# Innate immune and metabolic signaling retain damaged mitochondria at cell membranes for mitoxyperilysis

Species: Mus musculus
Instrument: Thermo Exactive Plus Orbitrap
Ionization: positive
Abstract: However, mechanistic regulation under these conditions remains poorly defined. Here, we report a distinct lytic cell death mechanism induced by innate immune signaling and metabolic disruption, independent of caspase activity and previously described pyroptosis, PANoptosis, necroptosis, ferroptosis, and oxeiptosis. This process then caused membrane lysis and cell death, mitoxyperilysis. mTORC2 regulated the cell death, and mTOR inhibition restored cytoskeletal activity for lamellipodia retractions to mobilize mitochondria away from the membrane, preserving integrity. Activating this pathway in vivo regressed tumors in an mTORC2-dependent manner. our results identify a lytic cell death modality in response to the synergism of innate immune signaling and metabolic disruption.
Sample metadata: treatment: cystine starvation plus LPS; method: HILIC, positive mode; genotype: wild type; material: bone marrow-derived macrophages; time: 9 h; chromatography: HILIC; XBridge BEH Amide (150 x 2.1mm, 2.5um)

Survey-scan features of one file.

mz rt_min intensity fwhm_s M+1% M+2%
116.082 22.51 2.2e5 17 - -
176.116 22.55 1.9e6 24 6 -
116.070 22.55 9.7e5 24 - -
349.229 22.55 4.4e5 19 16 -
157.108 22.55 2.4e5 26 - -
197.101 22.59 2.3e6 24 - -
70.065 22.59 1.7e6 26 - -
112.087 22.59 1.1e6 29 5 -
175.179 22.59 2.2e5 19 - -
102.055 22.62 2.4e6 17 - -
271.262 22.62 2.4e6 14 - -
101.071 22.62 1.9e6 17 - -
83.060 22.62 1.3e6 10 - -
297.278 22.62 1.0e6 17 - -
103.086 22.62 9.6e5 24 - -
126.102 22.62 9.0e5 17 - -
85.040 22.62 8.1e5 43 - -
128.118 22.62 7.4e5 26 - -
99.055 22.62 7.1e5 17 - -
81.045 22.62 6.9e5 29 - -
84.044 22.62 2.8e5 17 - -
113.071 22.62 2.8e5 14 - -
219.082 22.62 2.4e5 24 - -
128.082 22.62 2.1e5 29 - -
537.660 22.67 4.7e5 10 - -
309.164 22.67 3.4e5 29 17 -
367.181 22.71 6.3e5 24 14 -
196.004 22.71 5.9e5 119 - -
476.276 22.71 3.2e5 17 42 -
123.079 22.79 8.2e5 32 - -
99.055 22.79 5.7e5 10 - -
75.055 22.79 5.6e5 10 - -
347.141 22.83 1.8e6 14 12 -
262.128 22.83 7.8e5 15 12 -
163.108 22.83 2.4e5 17 - -
260.112 22.83 2.2e5 15 - -
179.092 22.91 1.4e6 43 7 -
509.194 22.91 4.0e5 12 - -
167.092 22.95 4.8e5 37 - -
298.186 22.99 2.5e5 19 - -
